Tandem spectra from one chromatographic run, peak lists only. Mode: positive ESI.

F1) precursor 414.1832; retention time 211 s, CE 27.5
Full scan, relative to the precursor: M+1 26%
[58.017,23],[80.948,47],[90.977,64],[97.007,90],[102.128,36],[164.921,46],[205.204,27],[235.282,24],[327.078,100],[369.123,29]

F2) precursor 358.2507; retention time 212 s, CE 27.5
[91.055,75],[97.006,8],[97.008,11],[149.024,42],[159.021,7],[164.921,100],[173.846,6],[215.083,32],[222.880,65],[232.909,17],[247.745,6],[275.141,10],[331.205,7],[341.211,17]

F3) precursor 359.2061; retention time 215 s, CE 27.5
[164.921,5],[257.154,4],[341.212,100]

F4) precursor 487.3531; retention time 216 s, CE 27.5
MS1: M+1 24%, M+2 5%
[62.061,15],[97.008,4],[155.011,5],[198.052,3],[216.064,3],[315.339,10],[346.334,100]

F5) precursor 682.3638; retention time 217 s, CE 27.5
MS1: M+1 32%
[80.949,8],[90.977,6],[97.009,26],[104.948,5],[216.923,31],[222.770,5],[226.952,26],[337.023,7],[393.086,8],[525.181,32],[548.371,6],[581.245,100],[637.306,51]

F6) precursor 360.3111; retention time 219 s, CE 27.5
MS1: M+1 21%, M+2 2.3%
[97.008,4],[164.921,25],[224.876,12],[258.157,4],[342.215,100]

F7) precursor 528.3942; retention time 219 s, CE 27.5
[86.097,7],[104.108,89],[184.074,100],[510.384,7],[528.395,11]

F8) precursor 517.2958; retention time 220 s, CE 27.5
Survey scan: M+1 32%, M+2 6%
[57.071,14],[97.007,8],[306.852,5],[377.175,21],[390.219,4],[391.194,3],[405.243,6],[415.229,4],[433.238,91],[443.220,3],[461.232,9],[473.305,18],[489.300,4],[517.296,100]

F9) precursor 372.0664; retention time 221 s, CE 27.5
[90.977,50],[95.906,21],[96.902,22],[97.007,79],[98.985,94],[107.967,29],[159.042,22],[174.992,54],[177.971,22],[251.000,24],[283.264,27],[327.079,100],[335.168,24],[340.918,21]

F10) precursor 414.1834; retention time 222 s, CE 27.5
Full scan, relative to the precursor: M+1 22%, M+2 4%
[79.990,28],[80.949,52],[82.946,49],[88.113,29],[90.977,83],[97.007,100],[102.128,31],[134.053,28],[164.921,89],[202.988,27],[220.935,34],[327.079,75],[369.126,44]

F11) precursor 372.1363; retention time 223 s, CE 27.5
[71.924,16],[82.946,19],[90.977,100],[91.058,18],[91.121,18],[97.007,54],[98.985,72],[174.993,68],[204.222,15],[221.255,16],[286.122,21],[292.702,17],[327.079,50],[366.687,16]

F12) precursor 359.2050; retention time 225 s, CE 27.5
[80.949,3],[97.008,4],[164.921,44],[222.879,24],[232.909,7],[257.154,3],[341.212,100]

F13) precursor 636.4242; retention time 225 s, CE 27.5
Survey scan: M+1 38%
[65.988,17],[86.097,5],[97.006,4],[184.074,100],[364.811,4]

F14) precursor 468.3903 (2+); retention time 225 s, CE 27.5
[66.414,45],[66.416,14],[80.949,21],[89.060,92],[90.977,16],[97.006,12],[128.954,23],[133.086,100],[149.117,14],[177.113,33],[195.123,8],[206.895,7],[216.923,20],[283.176,69]

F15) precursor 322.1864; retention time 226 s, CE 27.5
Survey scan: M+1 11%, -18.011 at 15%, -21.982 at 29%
[66.018,100],[66.020,76],[81.934,18],[93.922,16],[95.944,16],[97.008,52],[121.840,17],[128.954,18],[157.050,19],[180.895,26],[187.097,54],[200.774,19],[308.794,18]

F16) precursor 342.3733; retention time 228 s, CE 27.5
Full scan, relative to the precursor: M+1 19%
[67.093,1],[80.949,9],[84.925,1],[90.092,2],[90.977,4],[97.007,2],[98.008,1],[147.998,1],[158.999,1],[164.921,3],[181.222,1],[216.923,1],[321.028,1],[342.374,100]

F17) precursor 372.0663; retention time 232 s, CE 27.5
[65.886,100],[82.946,11],[90.977,14],[97.006,12],[97.009,18],[98.985,36],[100.028,7],[107.967,15],[174.993,24],[220.978,7],[251.001,12],[260.062,8],[283.263,8],[327.078,14]

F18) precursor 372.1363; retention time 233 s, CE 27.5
[60.082,9],[66.035,100],[82.945,18],[90.977,30],[97.008,32],[97.930,9],[98.985,30],[107.967,14],[112.905,9],[174.992,33],[251.000,10],[284.972,10],[327.079,16],[337.093,9]

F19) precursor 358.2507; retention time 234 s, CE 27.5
[72.040,7],[90.977,7],[91.055,65],[97.008,16],[149.024,27],[159.021,7],[164.921,100],[191.070,7],[209.082,7],[215.084,35],[222.880,51],[232.908,14],[275.141,10],[358.246,9]

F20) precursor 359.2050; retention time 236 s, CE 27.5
[91.055,5],[96.922,4],[97.008,15],[149.023,5],[164.921,100],[178.112,3],[222.879,54],[232.908,20],[341.212,82]

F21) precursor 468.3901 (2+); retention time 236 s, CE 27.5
[66.173,11],[66.174,51],[80.949,14],[89.060,77],[90.977,12],[97.006,15],[128.954,32],[133.086,100],[149.118,12],[177.112,45],[216.923,15],[264.929,12],[283.175,69],[757.736,8]

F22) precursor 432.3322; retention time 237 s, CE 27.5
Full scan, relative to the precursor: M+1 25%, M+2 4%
[65.898,29],[65.900,100],[65.901,15],[85.886,10],[89.060,14],[90.977,21],[97.005,22],[97.009,32],[114.133,11],[158.964,16],[164.920,11],[167.843,10],[236.261,11],[306.852,21]

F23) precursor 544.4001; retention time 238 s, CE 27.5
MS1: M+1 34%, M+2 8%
[57.071,60],[97.008,6],[285.149,11],[313.144,17],[323.201,11],[341.212,25],[369.207,64],[379.263,11],[397.275,23],[407.260,9],[425.270,100],[453.337,13],[463.322,8],[481.333,76]

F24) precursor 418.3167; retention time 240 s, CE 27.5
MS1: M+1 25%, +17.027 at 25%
[90.977,33],[97.006,100],[97.009,54],[129.101,19],[164.921,80],[222.880,32],[223.931,19],[224.877,64],[228.978,39],[273.188,22],[282.836,23],[292.955,19],[299.164,46],[335.652,20]

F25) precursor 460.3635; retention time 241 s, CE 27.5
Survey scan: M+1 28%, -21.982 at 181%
[74.097,100],[81.957,4],[97.006,19],[99.136,4],[170.181,4],[195.139,7],[243.175,8],[256.007,4]

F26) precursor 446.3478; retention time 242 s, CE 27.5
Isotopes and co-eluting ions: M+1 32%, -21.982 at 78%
[60.082,100],[90.978,7],[97.009,14],[106.951,27],[108.949,7],[164.921,49],[174.939,12],[216.849,9],[242.925,10],[242.937,7],[310.852,9],[390.480,8],[407.910,8],[411.375,7]

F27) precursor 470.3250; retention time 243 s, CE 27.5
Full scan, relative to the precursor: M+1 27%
[65.886,7],[65.888,33],[71.086,5],[80.949,7],[89.060,4],[90.977,4],[97.006,11],[127.016,8],[133.086,5],[165.032,14],[183.042,5],[216.923,4],[299.259,100],[407.256,28]

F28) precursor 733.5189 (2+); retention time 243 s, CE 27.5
[102.068,4],[111.117,4],[117.091,9],[124.081,6],[131.071,6],[133.086,100],[134.090,5],[155.099,4],[161.118,4],[175.097,5],[177.113,32],[199.126,6],[221.139,11],[837.094,4]

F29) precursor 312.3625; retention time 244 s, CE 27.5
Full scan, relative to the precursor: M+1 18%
[90.977,4],[91.055,14],[93.102,1],[97.007,5],[98.985,8],[107.967,6],[128.954,1],[149.024,6],[155.047,1],[158.964,4],[159.042,2],[223.111,1],[249.185,1],[312.363,100]

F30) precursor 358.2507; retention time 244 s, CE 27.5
[80.021,5],[91.055,56],[97.009,7],[105.926,6],[149.024,28],[164.921,100],[196.033,6],[204.913,5],[215.084,30],[222.879,56],[232.908,13],[275.141,11],[289.930,5],[315.736,5]

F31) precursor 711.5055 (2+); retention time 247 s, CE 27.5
[117.091,18],[131.071,7],[133.086,100],[134.090,3],[135.102,4],[149.118,6],[155.099,6],[177.113,42],[199.126,4],[218.920,3],[221.139,10],[226.952,5],[283.176,4],[575.296,3]

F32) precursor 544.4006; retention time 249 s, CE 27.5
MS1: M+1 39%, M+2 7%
[57.071,42],[65.941,100],[65.943,57],[90.977,19],[97.007,56],[158.964,19],[164.921,17],[341.211,24],[369.207,33],[396.416,15],[397.275,19],[402.903,18],[425.270,71],[481.332,50]

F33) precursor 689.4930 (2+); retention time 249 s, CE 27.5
[97.009,8],[97.102,5],[102.068,7],[117.092,17],[124.081,6],[131.071,8],[133.086,100],[149.118,7],[175.097,5],[177.113,41],[184.073,4],[199.125,5],[221.138,12],[226.952,6]

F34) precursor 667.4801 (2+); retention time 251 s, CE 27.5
[97.007,8],[97.102,6],[102.068,6],[111.117,5],[117.091,15],[124.081,6],[131.071,10],[133.086,100],[149.117,10],[155.100,10],[175.097,6],[177.112,39],[221.139,10],[283.176,6]

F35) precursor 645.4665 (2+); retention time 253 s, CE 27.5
[89.060,100],[97.009,4],[97.102,9],[102.068,6],[117.091,16],[124.081,5],[131.071,5],[133.086,93],[134.090,5],[146.094,6],[149.118,9],[155.099,6],[177.113,40],[221.139,11]

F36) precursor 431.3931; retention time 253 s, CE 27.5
[65.949,3],[65.951,11],[90.977,40],[97.008,4],[158.964,42],[226.952,21],[311.295,26],[312.298,100],[431.394,26]

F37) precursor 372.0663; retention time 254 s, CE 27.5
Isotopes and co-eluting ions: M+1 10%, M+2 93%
[54.996,21],[60.082,27],[76.875,23],[82.946,41],[89.001,25],[90.977,44],[97.008,75],[98.985,100],[137.971,23],[174.993,95],[208.126,25],[251.001,32],[251.994,27],[327.078,66]

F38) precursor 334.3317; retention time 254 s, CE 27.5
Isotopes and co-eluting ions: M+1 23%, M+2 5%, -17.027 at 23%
[57.071,46],[71.086,97],[73.029,73],[80.949,100],[82.945,35],[87.045,64],[89.060,48],[90.977,35],[97.008,91],[97.065,48],[107.071,33],[164.921,51],[196.078,33],[215.129,41]

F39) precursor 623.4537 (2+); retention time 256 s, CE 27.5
[87.045,19],[89.060,93],[97.007,5],[97.102,8],[102.068,6],[117.091,11],[124.081,10],[131.071,5],[133.086,100],[149.118,11],[155.099,8],[177.112,41],[199.126,5],[221.139,10]

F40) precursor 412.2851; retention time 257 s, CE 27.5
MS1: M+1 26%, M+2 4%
[80.949,72],[82.946,46],[90.977,59],[97.006,24],[97.009,23],[158.965,20],[164.921,19],[216.924,27],[218.920,23],[293.155,19],[327.078,21],[328.082,42],[349.216,56],[367.228,100]

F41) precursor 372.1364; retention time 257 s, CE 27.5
[60.082,14],[64.954,11],[66.017,35],[66.019,100],[82.946,21],[90.977,37],[97.006,29],[98.985,45],[143.818,11],[159.042,18],[172.006,11],[174.993,38],[177.822,11],[327.078,21]

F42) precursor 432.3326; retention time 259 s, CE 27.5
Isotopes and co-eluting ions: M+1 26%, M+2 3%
[66.040,100],[82.946,18],[89.060,17],[90.977,81],[97.006,19],[97.009,18],[158.964,59],[159.968,11],[164.921,27],[180.895,11],[306.852,98],[311.295,13],[312.298,29],[313.301,35]

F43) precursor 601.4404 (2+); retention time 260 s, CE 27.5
[85.102,18],[87.045,18],[89.060,100],[97.007,8],[107.071,7],[117.091,11],[124.081,6],[131.071,7],[133.086,99],[149.117,15],[155.099,9],[177.112,41],[199.126,8],[221.139,12]

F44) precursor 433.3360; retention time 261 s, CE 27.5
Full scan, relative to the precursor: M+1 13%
[57.071,28],[74.878,24],[76.043,30],[90.977,58],[97.007,100],[140.817,24],[164.921,77],[213.751,27],[222.880,32],[247.829,27],[272.757,30],[378.900,30],[412.494,29],[418.169,31]

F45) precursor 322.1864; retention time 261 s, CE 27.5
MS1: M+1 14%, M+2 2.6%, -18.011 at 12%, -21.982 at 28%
[69.943,33],[73.003,35],[82.076,31],[82.104,35],[83.086,36],[89.060,48],[97.007,100],[111.045,32],[128.954,33],[129.107,30],[177.142,32],[187.097,89],[220.843,34],[299.063,40]

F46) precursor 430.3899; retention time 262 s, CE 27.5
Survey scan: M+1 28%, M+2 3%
[80.949,4],[90.977,63],[97.008,4],[158.964,72],[164.921,5],[226.952,47],[294.880,3],[311.295,100],[430.390,22]

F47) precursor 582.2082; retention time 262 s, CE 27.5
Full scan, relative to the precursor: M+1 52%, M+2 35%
[50.029,30],[59.987,33],[84.938,32],[97.006,100],[103.997,34],[232.908,46],[355.070,36],[446.337,35]

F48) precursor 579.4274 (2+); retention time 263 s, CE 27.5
[80.055,6],[85.102,16],[87.045,18],[89.060,97],[97.102,7],[107.071,5],[117.091,8],[124.081,10],[131.071,7],[133.086,100],[149.117,15],[177.113,40],[199.125,8],[221.139,11]

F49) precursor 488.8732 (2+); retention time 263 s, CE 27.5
[80.949,42],[90.977,54],[97.005,4],[97.008,10],[158.964,65],[198.957,5],[216.923,100],[226.952,89],[294.878,5],[594.448,5],[757.690,6],[830.425,4],[913.873,4],[969.641,4]

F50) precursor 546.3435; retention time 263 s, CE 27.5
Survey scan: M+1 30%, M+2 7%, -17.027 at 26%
[57.071,40],[80.949,34],[90.977,16],[97.007,59],[158.964,31],[173.060,12],[206.895,15],[216.923,100],[226.951,27],[229.123,49],[361.841,11],[455.243,31],[498.503,12],[512.358,12]

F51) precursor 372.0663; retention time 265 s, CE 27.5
[65.903,100],[82.946,23],[90.977,23],[91.058,22],[97.007,29],[97.009,9],[98.985,21],[107.968,11],[133.828,9],[174.993,34],[285.011,11],[286.010,10],[327.078,29],[363.311,8]

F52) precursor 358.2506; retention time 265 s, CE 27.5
[57.071,7],[66.020,18],[66.022,49],[91.055,70],[97.006,10],[97.008,15],[149.024,38],[159.021,6],[164.921,100],[215.084,32],[222.880,53],[232.908,17],[271.146,8],[275.141,8]

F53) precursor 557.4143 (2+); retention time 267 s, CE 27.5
[85.102,12],[87.045,15],[89.060,100],[102.068,8],[117.092,8],[124.081,7],[131.071,6],[133.086,94],[149.118,14],[155.099,7],[177.113,35],[216.923,11],[221.139,10],[226.952,12]

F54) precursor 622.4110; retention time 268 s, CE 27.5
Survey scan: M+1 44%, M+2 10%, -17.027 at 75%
[59.034,5],[66.074,8],[66.076,52],[97.007,18],[163.131,5],[184.074,8],[224.875,5],[232.908,6],[292.864,7],[319.962,4],[370.962,5],[415.316,5],[475.248,59],[531.311,100]

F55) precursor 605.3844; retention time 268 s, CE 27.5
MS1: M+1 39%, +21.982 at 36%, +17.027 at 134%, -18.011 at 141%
[57.071,4],[59.034,3],[66.053,23],[66.055,9],[80.949,5],[97.005,6],[97.008,10],[287.299,4],[419.186,12],[471.062,3],[475.249,100],[531.311,80]

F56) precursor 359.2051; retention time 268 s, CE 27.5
[91.055,10],[96.922,6],[97.006,7],[164.921,100],[222.880,54],[232.142,3],[232.908,15],[341.212,28],[359.202,3]

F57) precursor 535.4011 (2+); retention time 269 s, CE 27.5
[85.102,16],[87.045,16],[89.060,100],[97.009,5],[102.068,8],[107.071,6],[117.091,10],[124.081,6],[133.086,89],[149.117,12],[155.099,9],[177.113,42],[199.126,9],[221.139,8]

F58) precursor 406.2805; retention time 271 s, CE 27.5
[57.071,7],[66.011,79],[87.045,7],[97.008,26],[102.932,7],[135.829,7],[164.921,38],[171.941,7],[185.081,26],[208.903,7],[214.029,8],[222.879,12],[304.141,7],[360.325,100]

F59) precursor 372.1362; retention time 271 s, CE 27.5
[65.975,100],[65.977,90],[82.946,22],[83.093,19],[90.977,62],[91.058,39],[97.005,33],[97.008,45],[98.985,90],[107.967,24],[174.993,60],[251.000,21],[251.816,23],[327.079,64]

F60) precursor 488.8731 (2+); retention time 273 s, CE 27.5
[80.949,38],[90.977,45],[97.006,11],[97.009,5],[158.964,45],[198.957,6],[215.932,4],[216.923,100],[226.952,82],[294.879,7],[344.221,4],[352.898,5],[765.298,4],[873.786,4]

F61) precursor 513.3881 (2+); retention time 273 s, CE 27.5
[71.086,15],[73.066,7],[80.055,6],[85.102,15],[87.045,11],[89.060,100],[117.091,8],[124.081,6],[133.086,100],[149.117,11],[177.112,39],[199.125,7],[221.139,12],[327.201,6]

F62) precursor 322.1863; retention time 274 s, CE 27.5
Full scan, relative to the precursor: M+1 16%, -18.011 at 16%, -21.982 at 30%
[94.089,31],[94.869,30],[97.007,84],[118.097,33],[128.954,48],[138.074,33],[180.895,45],[181.870,28],[187.097,100],[303.990,33]

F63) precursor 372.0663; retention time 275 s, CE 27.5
[65.888,100],[82.946,16],[90.977,17],[97.006,15],[97.009,14],[98.985,32],[107.967,14],[174.992,15],[178.048,7],[196.150,8],[251.001,13],[317.203,8],[327.078,15],[350.714,8]

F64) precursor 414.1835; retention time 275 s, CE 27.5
[66.036,100],[66.038,21],[80.949,21],[88.113,15],[90.977,27],[97.007,35],[102.128,33],[171.006,16],[189.016,29],[301.142,31],[302.145,85],[305.902,12],[327.079,35],[369.125,14]

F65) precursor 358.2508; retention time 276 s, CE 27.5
[69.009,6],[91.055,77],[97.009,10],[131.862,5],[136.113,6],[149.024,30],[164.921,100],[209.082,7],[215.084,33],[222.879,73],[232.908,26],[275.141,15],[290.868,7],[346.972,7]

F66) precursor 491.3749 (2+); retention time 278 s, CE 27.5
[71.086,19],[73.066,8],[85.102,17],[87.045,11],[89.060,100],[97.008,6],[102.068,7],[117.092,11],[131.071,7],[133.086,95],[149.118,13],[155.099,6],[177.112,43],[221.139,13]

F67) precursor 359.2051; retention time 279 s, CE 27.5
[80.949,7],[91.055,6],[92.058,4],[96.922,7],[97.006,11],[106.950,4],[117.143,4],[164.921,100],[222.879,71],[232.909,22],[269.046,4],[290.867,5],[341.212,17],[359.204,7]

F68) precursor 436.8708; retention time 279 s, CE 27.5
[57.071,17],[71.086,32],[72.090,6],[96.922,8],[149.024,100],[150.027,31],[164.921,41],[167.034,30],[168.037,7],[191.071,14],[209.081,18],[210.085,6],[232.908,65],[300.896,11]

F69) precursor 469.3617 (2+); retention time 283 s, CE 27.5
[65.799,32],[71.086,22],[85.102,20],[87.045,10],[89.060,98],[102.068,7],[107.071,9],[117.092,7],[128.954,13],[133.086,100],[149.118,12],[177.113,34],[221.138,8],[283.176,7]

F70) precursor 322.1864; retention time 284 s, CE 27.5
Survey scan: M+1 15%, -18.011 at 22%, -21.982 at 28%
[56.070,17],[57.063,17],[97.007,100],[100.089,18],[101.122,17],[107.967,18],[131.847,18],[132.889,17],[138.945,21],[139.110,18],[143.071,19],[145.122,20],[187.097,30],[212.066,19]

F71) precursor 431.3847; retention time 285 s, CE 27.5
[81.071,7],[90.977,89],[95.086,3],[97.008,8],[158.964,100],[159.968,4],[164.921,4],[226.952,56],[227.955,4],[312.298,8]

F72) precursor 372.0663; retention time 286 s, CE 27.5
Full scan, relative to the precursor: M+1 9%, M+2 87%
[66.890,27],[82.946,41],[90.977,81],[97.006,42],[97.009,58],[98.985,100],[105.856,30],[107.967,42],[147.065,41],[174.993,96],[309.276,27],[327.079,99],[338.070,30],[362.243,32]

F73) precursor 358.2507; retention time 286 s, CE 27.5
[65.902,57],[65.904,31],[91.055,78],[97.005,14],[97.009,13],[100.064,6],[149.024,32],[159.021,10],[164.921,100],[215.084,40],[222.879,52],[232.909,13],[275.141,16],[341.875,6]

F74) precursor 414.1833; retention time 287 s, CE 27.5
[80.948,8],[82.946,8],[90.977,15],[97.006,11],[102.128,13],[164.921,7],[171.006,18],[172.009,7],[189.016,23],[190.020,15],[220.935,8],[301.141,56],[302.145,100],[327.079,23]

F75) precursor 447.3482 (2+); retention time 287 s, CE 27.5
[65.723,71],[71.086,31],[85.102,18],[89.060,100],[90.977,30],[97.007,28],[106.951,14],[107.967,30],[133.086,88],[149.118,18],[158.964,44],[177.113,32],[226.952,40],[243.942,19]

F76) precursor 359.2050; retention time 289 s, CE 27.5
[80.949,6],[91.055,4],[92.058,4],[96.922,7],[97.008,17],[106.978,3],[107.967,4],[164.921,100],[222.879,58],[232.908,11],[290.867,4],[299.158,4],[307.079,3],[341.212,15]

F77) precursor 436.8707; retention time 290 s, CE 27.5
[57.071,20],[71.086,29],[72.090,4],[149.024,100],[150.027,21],[164.921,18],[167.034,26],[168.038,7],[191.071,15],[209.081,19],[210.085,4],[232.908,29],[300.896,6],[381.206,5]

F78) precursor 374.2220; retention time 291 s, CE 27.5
[57.071,3],[90.977,5],[97.006,4],[97.009,5],[98.985,7],[102.129,2],[164.921,6],[176.989,2],[213.185,4],[213.851,2],[306.852,12],[313.198,2],[329.213,2],[374.222,100]

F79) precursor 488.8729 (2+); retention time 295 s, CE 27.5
[80.949,39],[90.977,41],[97.008,15],[148.935,3],[158.964,50],[198.957,4],[216.923,100],[226.952,85],[284.913,3],[294.879,4],[308.592,3],[352.837,4],[443.310,4],[585.025,3]

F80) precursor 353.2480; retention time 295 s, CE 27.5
[57.071,36],[80.949,100],[90.977,96],[97.008,5],[109.102,4],[148.935,4],[158.964,44],[164.921,4],[216.923,10],[241.123,6],[297.186,27],[338.220,19],[353.245,7]

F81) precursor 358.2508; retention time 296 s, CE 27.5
[68.078,5],[90.977,5],[91.055,75],[96.922,7],[97.007,17],[106.929,5],[149.024,36],[159.021,11],[164.921,100],[215.084,31],[222.879,46],[232.908,16],[271.146,10],[275.142,9]

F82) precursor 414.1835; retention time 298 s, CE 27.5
[82.946,6],[90.977,10],[97.008,9],[102.128,14],[164.921,5],[171.006,19],[172.009,9],[189.016,28],[190.020,13],[220.935,6],[301.142,46],[302.145,100],[327.079,10],[369.127,5]

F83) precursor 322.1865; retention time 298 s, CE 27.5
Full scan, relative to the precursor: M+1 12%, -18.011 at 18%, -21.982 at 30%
[70.034,32],[95.086,33],[97.005,61],[97.009,72],[128.954,59],[133.910,34],[157.050,61],[159.856,37],[187.097,100],[216.228,35],[220.919,35],[270.794,33]

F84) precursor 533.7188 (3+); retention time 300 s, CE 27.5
[122.107,13],[131.071,15],[133.086,100],[177.113,50],[180.670,14],[229.184,30],[379.168,23],[448.784,17],[686.222,14],[757.903,13],[792.310,12],[868.409,14],[1303.441,16],[1377.038,14]

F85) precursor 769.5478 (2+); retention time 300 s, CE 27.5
[117.091,17],[124.081,7],[131.071,9],[133.086,100],[146.094,4],[155.099,4],[158.964,6],[161.118,4],[175.097,6],[177.112,45],[216.923,4],[221.139,8],[226.952,5],[283.176,4]

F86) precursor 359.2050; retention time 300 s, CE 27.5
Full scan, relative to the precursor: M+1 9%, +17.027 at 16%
[55.994,3],[80.949,5],[91.055,5],[92.058,5],[96.922,3],[97.007,25],[154.846,3],[164.921,100],[222.880,58],[228.748,6],[232.909,12],[242.913,3],[290.867,4],[341.211,12]

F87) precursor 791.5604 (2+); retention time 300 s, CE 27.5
[117.091,11],[131.070,11],[133.086,100],[155.099,5],[175.097,5],[177.112,33],[199.126,5],[221.139,12],[226.952,8],[546.127,5],[716.702,5],[851.147,5],[1131.263,5],[1325.669,5]

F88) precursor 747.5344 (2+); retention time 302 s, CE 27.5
[111.117,4],[117.091,16],[124.081,7],[131.071,6],[133.086,100],[146.094,3],[149.118,3],[155.099,5],[175.097,6],[177.112,44],[184.074,5],[199.126,5],[207.142,4],[221.139,14]

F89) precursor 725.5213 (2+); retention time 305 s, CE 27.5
[102.068,6],[111.117,4],[117.091,15],[131.071,10],[133.086,100],[149.117,4],[155.099,6],[175.097,5],[177.112,37],[199.126,7],[221.139,8],[300.896,4],[335.125,6],[413.266,5]

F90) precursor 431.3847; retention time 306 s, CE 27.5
[90.977,86],[95.086,4],[97.008,9],[158.964,100],[159.968,3],[226.952,54],[312.298,6]

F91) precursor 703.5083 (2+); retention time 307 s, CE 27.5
[97.007,6],[102.068,5],[111.117,6],[117.091,17],[124.081,8],[131.071,8],[133.086,100],[149.117,7],[155.099,6],[175.097,8],[177.112,45],[199.125,11],[221.139,12],[226.952,16]

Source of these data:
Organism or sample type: Homo sapiens
Mass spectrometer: Thermo Q Exactive Orbitrap
Treatment: adipogenic differentiation cocktail
Strain: TERT-hWA
Extract: ACN phase
Material: Adipocyte spheroids
Time: day 6
Method: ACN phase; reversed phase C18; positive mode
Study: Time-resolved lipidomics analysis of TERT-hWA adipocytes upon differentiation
